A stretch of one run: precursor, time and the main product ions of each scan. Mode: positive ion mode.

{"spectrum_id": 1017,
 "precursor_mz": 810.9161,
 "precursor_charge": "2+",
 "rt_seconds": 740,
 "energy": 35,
 "peaks": [[665.885,81],[680.031,541],[722.398,80],[736.583,1000],[737.418,85],[788.074,176],[1065.469,72],[1164.498,176],[1165.540,98],[1221.548,73]]}

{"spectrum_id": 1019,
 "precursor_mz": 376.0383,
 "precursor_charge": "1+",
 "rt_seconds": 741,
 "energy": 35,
 "peaks": [[307.978,1000]]}

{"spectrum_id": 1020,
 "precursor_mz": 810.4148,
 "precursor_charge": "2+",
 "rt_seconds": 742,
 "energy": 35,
 "peaks": [[666.081,128],[679.841,274],[680.464,240],[722.402,84],[736.650,1000],[788.085,169],[1065.515,72],[1164.490,165],[1165.556,82],[1221.537,76]]}

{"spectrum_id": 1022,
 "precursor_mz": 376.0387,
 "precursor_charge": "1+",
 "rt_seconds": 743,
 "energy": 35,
 "peaks": [[307.998,1000]]}

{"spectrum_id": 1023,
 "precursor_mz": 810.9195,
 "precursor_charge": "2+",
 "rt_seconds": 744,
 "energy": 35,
 "peaks": [[666.083,245],[679.857,519],[680.553,424],[736.388,1000],[736.997,676],[788.086,311],[793.096,137],[1065.474,124],[1164.514,292],[1165.560,172]]}

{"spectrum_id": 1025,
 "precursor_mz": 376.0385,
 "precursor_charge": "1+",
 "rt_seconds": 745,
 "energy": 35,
 "peaks": [[307.990,1000]]}

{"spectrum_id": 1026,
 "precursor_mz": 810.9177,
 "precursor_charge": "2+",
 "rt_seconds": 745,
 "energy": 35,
 "peaks": [[666.077,230],[680.041,812],[722.617,231],[736.368,1000],[737.011,739],[788.135,314],[793.755,171],[1065.457,133],[1164.508,269],[1165.551,146]]}

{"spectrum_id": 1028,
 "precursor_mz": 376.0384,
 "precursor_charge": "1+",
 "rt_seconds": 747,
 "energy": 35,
 "peaks": [[307.987,1000]]}

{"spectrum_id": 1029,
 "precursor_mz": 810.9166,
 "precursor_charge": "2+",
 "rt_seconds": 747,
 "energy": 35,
 "peaks": [[666.135,232],[679.842,441],[680.468,397],[722.659,240],[736.351,1000],[737.004,758],[788.148,307],[1065.449,129],[1164.497,238],[1165.537,141]]}

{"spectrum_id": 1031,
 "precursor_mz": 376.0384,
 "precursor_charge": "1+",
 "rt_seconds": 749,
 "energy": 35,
 "peaks": [[307.927,1000]]}

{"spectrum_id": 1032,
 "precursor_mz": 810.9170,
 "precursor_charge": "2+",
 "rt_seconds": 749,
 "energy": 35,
 "peaks": [[666.025,214],[680.062,793],[722.670,212],[736.375,1000],[737.000,662],[788.093,273],[793.216,117],[1065.460,120],[1164.478,286],[1165.509,179]]}

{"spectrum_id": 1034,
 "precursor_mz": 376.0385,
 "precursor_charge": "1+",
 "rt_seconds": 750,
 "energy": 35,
 "peaks": [[307.957,1000]]}

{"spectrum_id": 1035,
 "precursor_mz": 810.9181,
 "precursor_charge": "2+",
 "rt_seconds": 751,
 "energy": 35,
 "peaks": [[666.041,147],[680.046,559],[723.038,82],[736.582,1000],[737.442,84],[787.870,107],[788.528,115],[1065.494,88],[1164.531,167],[1165.546,99]]}

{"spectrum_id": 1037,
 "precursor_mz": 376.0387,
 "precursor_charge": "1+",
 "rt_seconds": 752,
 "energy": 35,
 "peaks": [[307.941,1000]]}

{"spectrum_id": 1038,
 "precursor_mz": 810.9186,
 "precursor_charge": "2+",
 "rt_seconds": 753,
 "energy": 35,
 "peaks": [[665.819,85],[666.577,73],[679.801,292],[680.508,273],[722.648,144],[736.582,1000],[788.086,191],[793.587,78],[1164.530,168],[1165.569,88]]}

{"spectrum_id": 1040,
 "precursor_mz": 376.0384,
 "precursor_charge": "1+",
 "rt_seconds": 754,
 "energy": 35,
 "peaks": [[307.973,1000]]}

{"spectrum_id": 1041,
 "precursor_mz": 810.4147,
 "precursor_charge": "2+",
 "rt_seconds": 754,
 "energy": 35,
 "peaks": [[666.044,214],[680.056,907],[722.439,133],[736.350,1000],[737.027,777],[788.117,325],[793.237,130],[1065.486,127],[1164.498,296],[1165.558,151]]}

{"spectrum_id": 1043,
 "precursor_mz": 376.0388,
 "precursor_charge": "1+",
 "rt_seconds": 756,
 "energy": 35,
 "peaks": [[307.994,1000]]}

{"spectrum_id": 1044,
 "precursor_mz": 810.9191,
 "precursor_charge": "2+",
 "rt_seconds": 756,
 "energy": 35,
 "peaks": [[666.084,281],[679.892,570],[680.497,356],[722.377,152],[736.331,1000],[737.014,813],[788.106,319],[1164.476,307],[1165.590,144],[1221.521,135]]}

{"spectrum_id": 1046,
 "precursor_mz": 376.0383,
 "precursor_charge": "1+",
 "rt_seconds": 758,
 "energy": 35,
 "peaks": [[307.954,1000]]}

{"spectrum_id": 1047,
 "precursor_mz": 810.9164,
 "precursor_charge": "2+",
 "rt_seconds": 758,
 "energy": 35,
 "peaks": [[666.127,233],[679.822,506],[680.453,447],[722.619,190],[736.377,1000],[737.014,800],[788.111,302],[1065.491,131],[1164.504,285],[1165.543,149]]}

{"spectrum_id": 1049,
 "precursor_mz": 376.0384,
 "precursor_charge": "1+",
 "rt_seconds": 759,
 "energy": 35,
 "peaks": [[307.984,1000]]}

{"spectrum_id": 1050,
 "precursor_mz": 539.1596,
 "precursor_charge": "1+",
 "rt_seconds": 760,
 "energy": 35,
 "peaks": [[273.191,30],[327.139,44],[349.138,1000],[387.128,326],[391.246,103],[447.228,42],[463.154,138],[479.176,52],[493.236,34],[521.179,81]]}

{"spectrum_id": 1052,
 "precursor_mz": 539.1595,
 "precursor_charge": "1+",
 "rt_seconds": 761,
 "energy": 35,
 "peaks": [[327.065,44],[349.127,1000],[387.122,327],[391.234,100],[447.242,44],[463.154,130],[479.082,45],[493.164,29],[495.233,29],[521.186,94]]}

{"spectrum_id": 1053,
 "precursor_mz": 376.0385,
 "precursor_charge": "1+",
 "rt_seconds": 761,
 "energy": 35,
 "peaks": [[307.962,1000]]}

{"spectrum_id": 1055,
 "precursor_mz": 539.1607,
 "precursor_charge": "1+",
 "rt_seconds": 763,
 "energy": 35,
 "peaks": [[327.156,51],[349.125,1000],[387.141,329],[391.146,106],[447.201,45],[463.144,136],[479.213,40],[493.291,35],[495.197,28],[521.143,93]]}

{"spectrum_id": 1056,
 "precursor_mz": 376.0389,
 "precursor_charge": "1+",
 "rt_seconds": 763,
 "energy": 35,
 "peaks": [[307.950,1000]]}

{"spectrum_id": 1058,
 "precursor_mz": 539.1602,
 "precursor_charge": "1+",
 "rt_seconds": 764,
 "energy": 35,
 "peaks": [[327.103,45],[349.128,1000],[387.138,324],[391.230,105],[447.182,40],[463.154,133],[479.190,39],[493.174,29],[495.201,33],[521.170,86]]}

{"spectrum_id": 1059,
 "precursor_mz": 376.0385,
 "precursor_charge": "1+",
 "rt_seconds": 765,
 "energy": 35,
 "peaks": [[307.963,1000]]}

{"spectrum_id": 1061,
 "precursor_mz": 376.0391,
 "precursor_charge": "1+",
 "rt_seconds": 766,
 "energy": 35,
 "peaks": [[307.963,1000]]}

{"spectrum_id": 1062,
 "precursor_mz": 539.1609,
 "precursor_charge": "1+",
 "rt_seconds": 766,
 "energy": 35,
 "peaks": [[327.081,46],[349.141,1000],[387.117,323],[391.132,100],[447.242,45],[463.227,123],[479.191,45],[493.257,28],[495.327,24],[521.168,87]]}

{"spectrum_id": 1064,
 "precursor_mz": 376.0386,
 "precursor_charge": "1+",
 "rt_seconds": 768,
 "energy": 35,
 "peaks": [[307.941,1000]]}

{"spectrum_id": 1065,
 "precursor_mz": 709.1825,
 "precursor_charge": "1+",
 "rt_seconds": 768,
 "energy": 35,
 "peaks": [[327.160,90],[387.195,119],[405.148,1000],[593.237,168],[691.103,118]]}

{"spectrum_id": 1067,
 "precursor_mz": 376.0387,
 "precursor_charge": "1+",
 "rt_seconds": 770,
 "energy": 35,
 "peaks": [[307.984,1000]]}

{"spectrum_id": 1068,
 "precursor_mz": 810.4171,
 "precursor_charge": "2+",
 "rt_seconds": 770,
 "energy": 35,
 "peaks": [[665.898,137],[680.073,802],[723.055,117],[736.391,1000],[737.005,754],[788.162,303],[1065.488,117],[1164.541,289],[1165.554,156],[1221.602,124]]}

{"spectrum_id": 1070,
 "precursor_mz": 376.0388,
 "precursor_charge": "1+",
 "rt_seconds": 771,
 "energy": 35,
 "peaks": [[307.967,1000]]}

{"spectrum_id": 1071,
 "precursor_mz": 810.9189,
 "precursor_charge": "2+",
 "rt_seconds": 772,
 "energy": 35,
 "peaks": [[666.042,150],[679.823,278],[680.446,248],[722.619,124],[736.585,1000],[787.882,114],[788.537,96],[793.206,74],[1164.484,170],[1165.499,90]]}

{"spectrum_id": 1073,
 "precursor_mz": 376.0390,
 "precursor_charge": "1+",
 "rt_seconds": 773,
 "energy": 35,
 "peaks": [[307.965,1000]]}

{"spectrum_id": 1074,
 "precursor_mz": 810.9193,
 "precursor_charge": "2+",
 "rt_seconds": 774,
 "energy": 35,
 "peaks": [[666.054,131],[679.772,297],[680.494,273],[722.650,127],[736.581,1000],[737.481,76],[788.072,186],[793.537,81],[1164.503,167],[1165.569,83]]}

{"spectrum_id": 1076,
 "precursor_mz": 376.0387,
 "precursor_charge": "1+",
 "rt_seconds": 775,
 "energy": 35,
 "peaks": [[307.979,1000]]}

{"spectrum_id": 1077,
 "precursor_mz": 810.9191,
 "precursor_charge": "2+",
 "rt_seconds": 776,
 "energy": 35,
 "peaks": [[666.089,131],[680.049,540],[722.635,138],[736.586,1000],[737.441,86],[788.089,193],[793.240,89],[1164.529,184],[1165.595,100],[1221.646,66]]}

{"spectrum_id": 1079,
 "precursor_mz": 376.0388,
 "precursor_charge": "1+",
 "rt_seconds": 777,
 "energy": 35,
 "peaks": [[307.958,1000]]}

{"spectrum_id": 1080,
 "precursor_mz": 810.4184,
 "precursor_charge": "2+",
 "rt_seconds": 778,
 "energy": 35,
 "peaks": [[666.041,226],[679.861,548],[680.482,345],[722.430,132],[723.052,129],[736.358,1000],[737.006,721],[788.147,293],[1164.503,286],[1165.518,150]]}

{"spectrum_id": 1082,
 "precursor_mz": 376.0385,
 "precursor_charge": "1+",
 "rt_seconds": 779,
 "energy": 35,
 "peaks": [[307.967,1000]]}

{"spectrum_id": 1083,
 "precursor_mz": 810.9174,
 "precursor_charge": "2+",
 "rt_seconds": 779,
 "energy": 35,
 "peaks": [[666.077,217],[679.865,531],[680.514,359],[722.626,219],[736.374,1000],[736.983,720],[788.117,282],[793.176,125],[1164.514,280],[1165.571,150]]}

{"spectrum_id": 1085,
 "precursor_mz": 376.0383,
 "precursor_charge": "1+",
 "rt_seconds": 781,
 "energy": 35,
 "peaks": [[307.951,1000]]}

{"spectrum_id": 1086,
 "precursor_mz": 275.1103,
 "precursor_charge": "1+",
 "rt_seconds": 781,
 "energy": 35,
 "peaks": [[113.153,254],[185.140,1000],[203.104,165],[209.790,204],[229.051,432],[231.109,813],[247.143,297],[257.150,639],[261.014,230],[266.027,495]]}

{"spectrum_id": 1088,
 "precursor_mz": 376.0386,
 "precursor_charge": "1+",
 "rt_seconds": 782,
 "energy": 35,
 "peaks": [[307.981,1000]]}

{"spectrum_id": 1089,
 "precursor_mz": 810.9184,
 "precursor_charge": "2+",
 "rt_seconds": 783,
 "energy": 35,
 "peaks": [[666.053,152],[679.826,304],[680.464,269],[722.397,92],[736.555,1000],[787.825,94],[788.487,105],[1164.529,184],[1165.548,100],[1221.504,83]]}

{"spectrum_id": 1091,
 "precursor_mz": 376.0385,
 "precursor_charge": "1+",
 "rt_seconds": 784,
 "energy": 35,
 "peaks": [[307.979,1000]]}

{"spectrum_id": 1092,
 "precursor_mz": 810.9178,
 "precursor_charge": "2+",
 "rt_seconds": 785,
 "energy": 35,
 "peaks": [[666.057,149],[680.049,531],[722.591,152],[736.582,1000],[737.444,73],[788.126,181],[1065.459,75],[1164.510,144],[1165.567,96],[1221.553,74]]}

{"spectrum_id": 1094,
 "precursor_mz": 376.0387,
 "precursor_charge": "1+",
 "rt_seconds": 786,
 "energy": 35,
 "peaks": [[307.960,1000]]}

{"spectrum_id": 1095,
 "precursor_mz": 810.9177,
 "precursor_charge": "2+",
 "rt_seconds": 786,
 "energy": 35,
 "peaks": [[666.082,216],[680.042,785],[722.653,255],[736.362,1000],[737.014,712],[788.094,286],[793.156,118],[1164.514,253],[1165.529,135],[1221.561,114]]}

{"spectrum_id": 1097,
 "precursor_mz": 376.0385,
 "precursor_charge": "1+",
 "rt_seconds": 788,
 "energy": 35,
 "peaks": [[308.006,1000]]}

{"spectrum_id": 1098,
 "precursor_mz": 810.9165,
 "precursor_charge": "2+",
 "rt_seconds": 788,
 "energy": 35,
 "peaks": [[666.066,131],[680.043,499],[722.697,150],[736.580,1000],[787.878,108],[788.546,90],[793.150,84],[1164.521,182],[1165.549,100],[1221.549,78]]}

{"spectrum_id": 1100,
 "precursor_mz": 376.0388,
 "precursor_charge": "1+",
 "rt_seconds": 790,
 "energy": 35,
 "peaks": [[307.956,1000]]}

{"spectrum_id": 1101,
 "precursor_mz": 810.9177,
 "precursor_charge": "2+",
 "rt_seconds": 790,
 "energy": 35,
 "peaks": [[666.075,218],[679.862,583],[680.474,360],[722.701,269],[736.373,1000],[736.992,715],[787.891,200],[788.520,157],[793.161,142],[1164.532,266]]}

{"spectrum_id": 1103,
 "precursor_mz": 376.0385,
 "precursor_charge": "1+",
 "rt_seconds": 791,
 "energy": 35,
 "peaks": [[307.978,1000]]}

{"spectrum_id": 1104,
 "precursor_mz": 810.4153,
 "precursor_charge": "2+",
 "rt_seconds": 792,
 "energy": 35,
 "peaks": [[666.091,239],[680.077,771],[722.349,133],[723.068,134],[736.382,1000],[736.997,680],[787.898,190],[1065.483,130],[1164.504,260],[1165.510,154]]}

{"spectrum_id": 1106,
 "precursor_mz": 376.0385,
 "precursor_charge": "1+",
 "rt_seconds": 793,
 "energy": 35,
 "peaks": [[307.975,1000]]}

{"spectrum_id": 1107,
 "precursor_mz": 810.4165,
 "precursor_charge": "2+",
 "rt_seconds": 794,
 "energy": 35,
 "peaks": [[666.079,223],[680.052,763],[722.418,111],[736.347,1000],[737.016,644],[788.096,286],[1065.460,103],[1164.517,247],[1165.557,148],[1221.515,119]]}

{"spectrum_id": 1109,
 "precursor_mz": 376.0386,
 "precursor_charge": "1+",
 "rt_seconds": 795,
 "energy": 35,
 "peaks": [[307.954,1000]]}

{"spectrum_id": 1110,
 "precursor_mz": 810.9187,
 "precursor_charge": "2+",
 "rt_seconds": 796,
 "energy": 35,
 "peaks": [[666.082,141],[680.043,561],[722.609,152],[736.571,1000],[737.415,107],[788.128,179],[1065.466,81],[1164.530,179],[1165.611,102],[1221.505,93]]}

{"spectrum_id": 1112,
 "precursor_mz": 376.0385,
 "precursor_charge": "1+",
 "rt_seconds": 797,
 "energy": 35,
 "peaks": [[307.970,1000]]}

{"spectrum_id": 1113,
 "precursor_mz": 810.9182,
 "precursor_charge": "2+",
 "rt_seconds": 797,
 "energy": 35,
 "peaks": [[665.829,79],[666.440,77],[680.063,525],[722.650,149],[736.577,1000],[737.468,84],[788.049,151],[793.550,77],[1164.506,169],[1165.534,86]]}

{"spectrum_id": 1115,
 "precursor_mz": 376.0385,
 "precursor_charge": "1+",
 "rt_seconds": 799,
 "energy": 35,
 "peaks": [[307.963,1000]]}

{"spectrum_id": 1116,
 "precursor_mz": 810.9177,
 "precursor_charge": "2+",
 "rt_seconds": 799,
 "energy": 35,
 "peaks": [[666.110,221],[680.063,760],[722.651,197],[736.384,1000],[736.986,690],[788.092,299],[793.619,131],[1065.497,125],[1164.505,268],[1165.539,156]]}

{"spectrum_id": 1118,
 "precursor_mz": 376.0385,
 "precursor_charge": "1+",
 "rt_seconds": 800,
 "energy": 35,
 "peaks": [[308.001,1000]]}

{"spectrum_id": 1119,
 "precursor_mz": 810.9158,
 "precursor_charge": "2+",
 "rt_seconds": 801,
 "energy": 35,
 "peaks": [[666.113,142],[679.847,339],[680.488,210],[722.391,83],[736.577,1000],[787.897,108],[788.519,83],[1065.524,84],[1164.520,171],[1165.544,97]]}

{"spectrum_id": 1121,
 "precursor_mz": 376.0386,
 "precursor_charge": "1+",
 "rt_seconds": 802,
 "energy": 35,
 "peaks": [[307.952,1000]]}

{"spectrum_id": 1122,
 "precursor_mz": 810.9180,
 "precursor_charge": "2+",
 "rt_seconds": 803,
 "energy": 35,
 "peaks": [[666.074,217],[679.812,552],[680.472,419],[723.114,126],[736.373,1000],[737.015,675],[787.912,180],[788.515,154],[1164.500,269],[1165.523,153]]}

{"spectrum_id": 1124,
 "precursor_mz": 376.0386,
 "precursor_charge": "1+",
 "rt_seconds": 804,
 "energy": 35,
 "peaks": [[307.979,1000]]}

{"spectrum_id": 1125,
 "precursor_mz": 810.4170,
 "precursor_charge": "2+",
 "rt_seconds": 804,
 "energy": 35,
 "peaks": [[666.042,147],[680.049,565],[722.625,143],[736.583,1000],[788.075,189],[793.270,100],[1065.464,92],[1164.536,185],[1165.559,89],[1221.558,85]]}

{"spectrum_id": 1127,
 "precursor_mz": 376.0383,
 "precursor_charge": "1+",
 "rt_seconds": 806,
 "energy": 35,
 "peaks": [[307.978,1000]]}

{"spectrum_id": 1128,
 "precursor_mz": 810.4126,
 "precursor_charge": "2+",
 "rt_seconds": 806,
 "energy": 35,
 "peaks": [[666.063,130],[679.828,280],[680.440,254],[722.380,83],[723.112,78],[736.578,1000],[788.141,177],[793.169,76],[1164.495,169],[1165.554,96]]}

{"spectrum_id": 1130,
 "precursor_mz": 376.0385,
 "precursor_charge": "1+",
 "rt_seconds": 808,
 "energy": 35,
 "peaks": [[307.960,1000]]}

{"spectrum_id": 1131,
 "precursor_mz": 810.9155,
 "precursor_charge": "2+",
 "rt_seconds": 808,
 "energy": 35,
 "peaks": [[665.892,94],[679.818,306],[680.448,264],[722.388,85],[723.057,90],[736.577,1000],[788.099,187],[793.162,82],[1164.480,174],[1165.511,100]]}

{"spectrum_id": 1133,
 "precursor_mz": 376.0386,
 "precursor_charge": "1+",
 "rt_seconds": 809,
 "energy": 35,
 "peaks": [[307.972,1000]]}

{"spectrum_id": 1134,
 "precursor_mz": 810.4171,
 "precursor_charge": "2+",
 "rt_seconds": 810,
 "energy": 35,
 "peaks": [[666.115,161],[679.822,286],[680.461,282],[722.601,149],[736.589,1000],[737.440,73],[788.089,208],[793.217,88],[1164.491,177],[1165.557,102]]}

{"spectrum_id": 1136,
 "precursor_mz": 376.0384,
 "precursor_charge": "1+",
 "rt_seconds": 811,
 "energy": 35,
 "peaks": [[307.985,1000]]}

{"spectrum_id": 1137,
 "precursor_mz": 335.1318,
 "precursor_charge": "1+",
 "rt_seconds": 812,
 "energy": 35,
 "peaks": [[173.049,1000]]}

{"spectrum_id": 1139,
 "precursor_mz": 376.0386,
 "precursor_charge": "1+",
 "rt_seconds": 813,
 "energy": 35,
 "peaks": [[307.955,1000]]}

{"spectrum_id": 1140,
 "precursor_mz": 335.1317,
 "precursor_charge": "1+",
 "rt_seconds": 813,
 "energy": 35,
 "peaks": [[173.057,1000]]}

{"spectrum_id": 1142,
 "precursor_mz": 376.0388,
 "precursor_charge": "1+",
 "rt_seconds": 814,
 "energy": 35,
 "peaks": [[307.959,1000]]}

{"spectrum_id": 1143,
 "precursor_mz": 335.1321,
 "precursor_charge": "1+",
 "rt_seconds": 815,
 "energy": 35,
 "peaks": [[173.074,1000]]}

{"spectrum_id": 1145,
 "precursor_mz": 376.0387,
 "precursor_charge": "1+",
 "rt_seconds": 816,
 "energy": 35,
 "peaks": [[307.974,1000]]}

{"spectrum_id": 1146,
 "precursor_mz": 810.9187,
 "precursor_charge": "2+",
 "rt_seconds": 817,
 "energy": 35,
 "peaks": [[665.887,178],[679.857,624],[680.526,382],[722.651,270],[736.338,1000],[736.974,989],[787.876,167],[788.556,166],[1164.530,302],[1165.580,165]]}

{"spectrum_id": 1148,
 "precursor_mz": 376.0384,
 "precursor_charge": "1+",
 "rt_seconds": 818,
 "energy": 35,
 "peaks": [[307.972,1000]]}

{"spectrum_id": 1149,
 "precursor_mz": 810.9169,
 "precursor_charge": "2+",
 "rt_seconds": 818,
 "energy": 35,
 "peaks": [[666.016,255],[680.053,1000],[722.605,258],[736.327,989],[736.982,941],[787.899,188],[788.656,177],[793.250,170],[1164.488,314],[1165.536,162]]}

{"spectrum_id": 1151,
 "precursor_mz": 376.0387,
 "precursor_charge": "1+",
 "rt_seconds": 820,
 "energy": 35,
 "peaks": [[307.954,1000]]}

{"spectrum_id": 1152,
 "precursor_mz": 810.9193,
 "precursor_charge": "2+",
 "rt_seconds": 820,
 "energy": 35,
 "peaks": [[665.843,90],[679.880,323],[680.516,217],[722.635,121],[736.566,1000],[788.099,179],[793.200,80],[1065.505,84],[1164.522,174],[1165.554,94]]}

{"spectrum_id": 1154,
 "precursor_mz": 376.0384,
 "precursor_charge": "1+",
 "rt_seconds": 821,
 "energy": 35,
 "peaks": [[307.956,1000]]}

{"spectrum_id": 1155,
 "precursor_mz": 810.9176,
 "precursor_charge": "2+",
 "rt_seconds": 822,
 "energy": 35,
 "peaks": [[666.156,122],[679.815,291],[680.453,216],[722.351,86],[723.094,84],[736.578,1000],[788.079,164],[1065.498,82],[1164.540,171],[1165.529,97]]}

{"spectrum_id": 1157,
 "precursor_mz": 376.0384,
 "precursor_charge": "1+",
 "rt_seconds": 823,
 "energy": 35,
 "peaks": [[307.980,1000]]}

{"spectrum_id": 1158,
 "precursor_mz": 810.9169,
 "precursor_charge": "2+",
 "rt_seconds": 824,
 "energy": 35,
 "peaks": [[666.099,135],[680.075,497],[722.395,101],[736.580,1000],[737.441,76],[788.083,157],[793.162,92],[1065.479,81],[1164.499,160],[1165.502,92]]}

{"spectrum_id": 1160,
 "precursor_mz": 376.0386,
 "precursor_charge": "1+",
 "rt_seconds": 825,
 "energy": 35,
 "peaks": [[307.961,1000]]}

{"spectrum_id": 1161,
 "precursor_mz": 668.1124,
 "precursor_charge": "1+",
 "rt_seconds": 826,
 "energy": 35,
 "peaks": [[313.098,118],[331.023,1000],[348.963,298],[614.850,23],[631.236,43],[633.034,805],[650.968,292]]}

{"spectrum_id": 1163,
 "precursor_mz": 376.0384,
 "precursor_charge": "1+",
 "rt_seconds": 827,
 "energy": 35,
 "peaks": [[307.983,1000]]}

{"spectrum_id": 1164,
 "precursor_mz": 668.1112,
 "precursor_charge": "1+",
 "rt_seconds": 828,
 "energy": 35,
 "peaks": [[313.126,113],[331.142,1000],[348.321,29],[349.022,285],[475.233,27],[614.730,30],[631.194,48],[632.963,668],[650.545,90],[651.195,169]]}

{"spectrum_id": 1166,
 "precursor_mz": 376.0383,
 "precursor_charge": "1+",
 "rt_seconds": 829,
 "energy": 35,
 "peaks": [[307.976,1000]]}

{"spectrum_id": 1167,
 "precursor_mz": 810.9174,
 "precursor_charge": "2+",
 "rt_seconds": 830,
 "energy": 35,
 "peaks": [[666.097,240],[679.874,555],[680.555,413],[722.593,251],[736.380,1000],[737.002,649],[787.893,192],[788.560,177],[1164.540,284],[1165.520,158]]}

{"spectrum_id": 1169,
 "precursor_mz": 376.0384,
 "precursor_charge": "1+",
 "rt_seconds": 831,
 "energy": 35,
 "peaks": [[307.947,1000]]}

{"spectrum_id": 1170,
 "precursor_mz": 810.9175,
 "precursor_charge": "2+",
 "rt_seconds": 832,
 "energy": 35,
 "peaks": [[666.108,217],[680.053,757],[722.410,135],[723.052,111],[736.385,1000],[736.998,653],[787.923,166],[1065.432,111],[1164.473,232],[1165.523,146]]}

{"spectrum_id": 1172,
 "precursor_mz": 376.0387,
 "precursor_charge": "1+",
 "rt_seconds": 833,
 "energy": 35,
 "peaks": [[307.953,1000]]}

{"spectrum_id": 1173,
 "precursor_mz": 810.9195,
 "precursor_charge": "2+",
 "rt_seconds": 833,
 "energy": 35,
 "peaks": [[666.086,146],[680.069,536],[722.648,146],[736.584,1000],[737.471,88],[788.111,173],[793.139,79],[1065.451,82],[1164.549,181],[1165.531,88]]}

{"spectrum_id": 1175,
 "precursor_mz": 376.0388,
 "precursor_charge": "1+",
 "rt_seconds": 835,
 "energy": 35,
 "peaks": [[307.995,1000]]}

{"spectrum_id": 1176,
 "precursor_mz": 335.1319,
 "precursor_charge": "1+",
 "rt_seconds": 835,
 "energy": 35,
 "peaks": [[173.062,1000]]}

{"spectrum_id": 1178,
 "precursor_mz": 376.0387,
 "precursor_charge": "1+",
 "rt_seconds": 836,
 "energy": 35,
 "peaks": [[307.958,1000]]}

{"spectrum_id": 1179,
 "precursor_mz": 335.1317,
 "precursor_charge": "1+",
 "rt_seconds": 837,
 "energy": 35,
 "peaks": [[173.066,1000]]}

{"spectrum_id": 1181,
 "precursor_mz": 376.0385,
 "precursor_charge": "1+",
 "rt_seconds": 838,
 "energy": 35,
 "peaks": [[307.983,1000]]}

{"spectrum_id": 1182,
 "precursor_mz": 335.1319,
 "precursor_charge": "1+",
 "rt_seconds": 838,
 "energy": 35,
 "peaks": [[173.050,1000]]}

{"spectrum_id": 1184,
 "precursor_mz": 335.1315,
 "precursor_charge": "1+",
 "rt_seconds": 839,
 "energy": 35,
 "peaks": [[173.059,1000]]}

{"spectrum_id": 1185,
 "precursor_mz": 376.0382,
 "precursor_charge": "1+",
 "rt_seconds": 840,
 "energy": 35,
 "peaks": [[307.964,1000]]}

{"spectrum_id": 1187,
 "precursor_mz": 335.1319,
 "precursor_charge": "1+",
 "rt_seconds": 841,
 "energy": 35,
 "peaks": [[173.049,1000]]}

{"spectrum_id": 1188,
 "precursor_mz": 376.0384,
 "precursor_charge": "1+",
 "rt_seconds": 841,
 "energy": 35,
 "peaks": [[307.964,1000]]}

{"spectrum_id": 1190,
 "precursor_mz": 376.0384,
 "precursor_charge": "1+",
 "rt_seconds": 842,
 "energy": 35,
 "peaks": [[307.974,1000]]}

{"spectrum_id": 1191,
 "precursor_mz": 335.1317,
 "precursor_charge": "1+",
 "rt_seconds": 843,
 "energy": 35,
 "peaks": [[173.055,1000]]}

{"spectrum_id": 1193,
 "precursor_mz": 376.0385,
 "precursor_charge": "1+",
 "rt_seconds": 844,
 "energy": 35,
 "peaks": [[307.960,1000]]}

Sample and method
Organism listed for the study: Eucalyptus camaldulensis
MS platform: LTQ-FT (Thermo Fisher Scientific)
This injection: isolate: KDRI2022_SE32_EC0001; tissue: leaf; organism: Eucalyptus camaldulensis
Title: Eucalyptus camaldulensis leaf metabolite analysis
